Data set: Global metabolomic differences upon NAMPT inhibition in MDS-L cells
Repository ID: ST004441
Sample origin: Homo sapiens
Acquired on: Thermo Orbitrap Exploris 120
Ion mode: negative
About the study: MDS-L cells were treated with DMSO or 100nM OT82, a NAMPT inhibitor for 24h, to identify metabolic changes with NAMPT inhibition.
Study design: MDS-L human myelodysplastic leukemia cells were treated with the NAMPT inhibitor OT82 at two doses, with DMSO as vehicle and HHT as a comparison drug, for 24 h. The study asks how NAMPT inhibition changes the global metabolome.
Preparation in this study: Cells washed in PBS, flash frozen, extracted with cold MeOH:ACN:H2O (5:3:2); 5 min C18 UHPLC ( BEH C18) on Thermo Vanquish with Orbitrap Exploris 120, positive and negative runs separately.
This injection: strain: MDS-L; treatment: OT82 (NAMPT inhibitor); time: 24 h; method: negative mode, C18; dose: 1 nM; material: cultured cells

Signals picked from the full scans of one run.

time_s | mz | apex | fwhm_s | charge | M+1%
163 | 392.284 | 4.1e4 | 5 | - | -
163 | 128.933 | 4.1e4 | 12 | - | -
163 | 405.286 | 3.7e4 | 5 | - | -
163 | 567.190 | 3.4e4 | 2 | - | -
163 | 341.270 | 9.9e4 | 2 | - | -
163 | 271.119 | 7.9e4 | 5 | - | -
163 | 171.066 | 6.7e4 | 12 | - | -
163 | 185.045 | 6.4e4 | 6 | - | -
163 | 450.271 | 5.4e4 | 4 | - | -
163 | 241.996 | 5.2e4 | 10 | - | -
163 | 617.482 | 5.1e4 | 3 | - | -
163 | 561.437 | 4.4e4 | 2 | - | -
163 | 221.801 | 3.7e4 | 6 | - | -
163 | 446.170 | 3.6e4 | 4 | - | -
163 | 201.041 | 3.3e4 | 4 | - | -
163 | 287.150 | 3.2e4 | 6 | - | -
164 | 99.926 | 2.8e5 | 6 | - | -
164 | 95.952 | 5.0e4 | 4 | - | -
164 | 261.098 | 4.9e4 | 6 | - | -
164 | 343.171 | 4.9e4 | 3 | - | -
164 | 137.024 | 4.4e4 | 4 | - | -
164 | 79.018 | 3.9e4 | 4 | - | -
164 | 484.229 | 4.8e4 | 11 | - | -
164 | 521.397 | 4.4e4 | 4 | - | -
164 | 205.160 | 4.3e4 | 3 | - | -
164 | 213.186 | 3.4e4 | 2 | - | -
164 | 80.965 | 3.1e4 | 5 | - | -
164 | 583.513 | 2.6e5 | 4 | 1 | 48
164 | 631.513 | 7.0e4 | 3 | 1 | 54
164 | 335.221 | 6.9e4 | 3 | - | -
164 | 421.148 | 4.2e4 | 4 | - | -
164 | 116.906 | 3.5e4 | 2 | - | -
164 | 436.343 | 1.6e5 | 17 | - | -
164 | 207.012 | 3.4e4 | 7 | - | -
164 | 495.318 | 3.4e4 | 4 | - | -
165 | 301.217 | 1.0e5 | 3 | - | -
165 | 138.020 | 3.1e4 | 1 | - | -
165 | 301.093 | 5.0e4 | 4 | - | -
165 | 68.002 | 4.1e4 | 6 | - | -
165 | 614.562 | 6.4e4 | 6 | - | -
165 | 207.106 | 5.3e4 | 7 | - | -
165 | 212.999 | 4.9e4 | 5 | - | -
165 | 417.211 | 4.3e4 | 7 | - | -
165 | 397.332 | 4.0e4 | 3 | - | -
165 | 399.252 | 3.9e4 | 6 | - | -
165 | 727.609 | 3.8e4 | 3 | - | -
165 | 479.356 | 3.7e4 | 4 | - | -
165 | 269.249 | 3.1e4 | 5 | - | -
165 | 408.268 | 5.7e4 | 5 | - | -
165 | 320.190 | 5.2e4 | 5 | - | -
165 | 321.211 | 5.1e4 | 19 | - | -
165 | 773.534 | 4.8e4 | 6 | - | -
165 | 303.109 | 4.1e4 | 33 | - | -
165 | 135.043 | 4.1e4 | 7 | - | -
165 | 164.035 | 2.9e4 | 3 | - | -
166 | 116.972 | 1.3e5 | 34 | - | -
166 | 71.014 | 4.4e4 | 12 | - | -
166 | 146.962 | 6.2e4 | 5 | - | -
166 | 272.971 | 5.0e4 | 4 | - | -
166 | 75.009 | 4.0e4 | 9 | - | -
166 | 412.299 | 3.9e4 | 9 | - | -
166 | 687.578 | 3.8e4 | 4 | - | -
166 | 181.018 | 3.5e4 | 4 | - | -
166 | 360.193 | 3.3e4 | 2 | - | -
166 | 585.360 | 3.0e4 | 8 | - | -
166 | 171.139 | 6.0e4 | 17 | - | -
166 | 212.979 | 5.2e4 | 6 | - | -
166 | 117.020 | 4.3e4 | 2 | - | -
166 | 147.019 | 4.2e4 | 3 | - | -
166 | 598.370 | 4.0e4 | 15 | - | -
166 | 155.866 | 3.7e4 | 3 | - | -
166 | 101.934 | 3.4e4 | 5 | - | -
166 | 313.239 | 3.2e4 | 2 | - | -
167 | 122.024 | 3.7e4 | 3 | - | -
167 | 210.044 | 3.5e4 | 4 | - | -
167 | 172.958 | 3.5e4 | 3 | - | -
167 | 241.144 | 3.0e4 | 4 | - | -
167 | 84.009 | 3.4e4 | 3 | - | -
167 | 678.553 | 3.3e4 | 3 | - | -
167 | 283.082 | 3.3e4 | 2 | - | -
167 | 122.025 | 3.2e4 | 1 | - | -
167 | 185.045 | 4.4e4 | 2 | - | -
167 | 249.153 | 3.9e4 | 4 | - | -
167 | 329.249 | 4.8e4 | 2 | - | -
167 | 399.975 | 3.7e4 | 4 | - | -
167 | 96.009 | 3.4e4 | 4 | - | -
167 | 215.051 | 3.2e4 | 4 | - | -
168 | 279.233 | 3.8e5 | 3 | 1 | 25
168 | 68.996 | 3.2e5 | 83 | - | -
168 | 239.060 | 1.6e5 | 2 | - | -
168 | 535.402 | 1.0e5 | 8 | - | -
168 | 609.528 | 8.6e4 | 2 | 1 | 46
168 | 411.348 | 7.0e4 | 2 | - | -
168 | 98.025 | 5.3e4 | 3 | - | -
168 | 330.292 | 4.2e4 | 5 | - | -
168 | 612.331 | 4.0e4 | 7 | - | -
168 | 315.109 | 4.0e4 | 11 | - | -
168 | 160.868 | 3.4e4 | 7 | - | -
168 | 211.134 | 3.3e4 | 3 | - | -
168 | 260.122 | 3.3e4 | 2 | - | -
168 | 215.033 | 3.3e4 | 3 | - | -
168 | 289.093 | 3.0e4 | 9 | - | -
168 | 223.028 | 8.0e4 | 3 | - | -
168 | 269.212 | 5.8e4 | 8 | - | -
168 | 221.082 | 5.7e4 | 16 | - | -
168 | 243.124 | 5.5e4 | 23 | - | -
168 | 134.047 | 5.2e4 | 11 | - | -
168 | 750.544 | 4.9e4 | 10 | - | -
168 | 343.171 | 4.5e4 | 2 | - | -
168 | 242.176 | 4.3e4 | 4 | - | -
168 | 323.090 | 4.2e4 | 2 | - | -
168 | 671.299 | 4.1e4 | 2 | - | -
168 | 171.832 | 3.5e4 | 3 | - | -
168 | 467.232 | 3.5e4 | 2 | - | -
168 | 317.161 | 3.4e4 | 5 | - | -
168 | 617.483 | 3.1e4 | 1 | - | -
168 | 538.377 | 3.0e4 | 2 | - | -
168 | 437.347 | 4.7e4 | 5 | - | -
168 | 66.018 | 4.5e4 | 5 | - | -
168 | 275.114 | 3.4e4 | 5 | - | -
168 | 442.266 | 3.2e4 | 1 | - | -
168 | 183.066 | 3.2e4 | 5 | - | -
168 | 116.909 | 3.2e4 | 10 | - | -
168 | 116.911 | 2.9e4 | 3 | - | -
168 | 415.307 | 5.5e4 | 1 | - | -
168 | 521.387 | 5.0e4 | 15 | - | -
168 | 369.268 | 4.6e4 | 4 | - | -
168 | 258.864 | 4.0e4 | 5 | - | -
168 | 470.286 | 3.4e4 | 2 | - | -
168 | 469.293 | 3.3e4 | 3 | - | -
169 | 571.513 | 3.6e5 | 2 | 1 | 41
169 | 323.220 | 8.3e4 | 2 | - | -
169 | 104.954 | 3.9e4 | 2 | - | -
169 | 221.801 | 3.5e4 | 4 | - | -
169 | 257.067 | 3.3e4 | 2 | - | -
169 | 116.905 | 3.1e4 | 5 | - | -
169 | 337.205 | 1.6e5 | 4 | - | -
169 | 566.188 | 6.6e4 | 6 | - | -
169 | 185.118 | 5.6e4 | 14 | - | -
169 | 391.262 | 5.0e4 | 2 | - | -
169 | 160.912 | 3.4e4 | 4 | - | -
169 | 343.140 | 2.9e4 | 2 | - | -
169 | 450.359 | 1.7e5 | 23 | 1 | 38
169 | 241.996 | 6.3e4 | 4 | - | -
169 | 711.479 | 4.6e4 | 3 | - | -
169 | 345.155 | 3.9e4 | 15 | - | -
170 | 180.034 | 1.5e5 | 9 | - | -
170 | 861.550 | 1.4e5 | 18 | - | -
170 | 215.056 | 1.1e5 | 8 | - | -
170 | 615.360 | 1.0e5 | 11 | - | -
170 | 422.328 | 8.3e4 | 6 | - | -
170 | 837.542 | 4.8e4 | 25 | - | -
170 | 773.534 | 4.5e4 | 5 | - | -
170 | 451.325 | 4.5e4 | 7 | - | -
170 | 481.302 | 3.6e4 | 4 | - | -
170 | 455.267 | 3.5e4 | 5 | - | -
170 | 223.798 | 3.5e4 | 6 | - | -
170 | 220.968 | 3.1e4 | 5 | - | -
170 | 87.009 | 3.0e5 | 45 | - | -
170 | 137.036 | 1.1e5 | 26 | - | -
170 | 97.066 | 1.0e5 | 6 | - | -
170 | 426.315 | 7.1e4 | 2 | - | -
170 | 115.004 | 6.8e4 | 13 | - | -
170 | 163.040 | 6.7e4 | 19 | - | -
170 | 888.567 | 5.6e4 | 4 | - | -
170 | 145.087 | 5.2e4 | 1 | - | -
170 | 749.526 | 5.1e4 | 6 | - | -
170 | 137.024 | 4.9e4 | 8 | - | -
170 | 539.326 | 4.9e4 | 8 | - | -
170 | 521.397 | 4.8e4 | 3 | - | -
170 | 586.531 | 4.6e4 | 3 | - | -
170 | 393.313 | 4.5e4 | 4 | - | -
170 | 715.609 | 4.0e4 | 2 | - | -
170 | 257.176 | 3.8e4 | 7 | - | -
170 | 210.044 | 3.4e4 | 2 | - | -
170 | 116.963 | 3.3e4 | 10 | - | -
170 | 116.893 | 3.2e4 | 5 | - | -
170 | 359.171 | 3.1e4 | 3 | - | -
170 | 271.228 | 3.0e4 | 3 | - | -
170 | 317.124 | 5.6e4 | 22 | - | -
170 | 557.497 | 3.3e4 | 4 | - | -
171 | 71.014 | 4.8e4 | 15 | - | -
171 | 285.098 | 4.6e4 | 21 | - | -
171 | 185.045 | 3.8e4 | 5 | - | -
171 | 398.230 | 3.5e4 | 2 | - | -
171 | 679.547 | 2.9e4 | 3 | - | -
171 | 537.384 | 2.0e5 | 46 | 1 | 22
171 | 365.247 | 1.6e5 | 1 | - | -
171 | 203.056 | 9.5e4 | 6 | - | -
171 | 339.327 | 5.5e4 | 8 | - | -
171 | 671.298 | 4.9e4 | 3 | - | -
171 | 100.926 | 4.3e4 | 3 | - | -
171 | 275.114 | 3.7e4 | 2 | - | -
171 | 199.170 | 3.5e4 | 1 | - | -
171 | 221.067 | 3.3e4 | 2 | - | -
171 | 211.061 | 3.3e4 | 3 | - | -
171 | 181.018 | 3.3e4 | 8 | - | -
171 | 343.140 | 3.2e4 | 3 | - | -
171 | 704.569 | 4.4e4 | 11 | - | -
171 | 215.129 | 4.1e4 | 4 | - | -
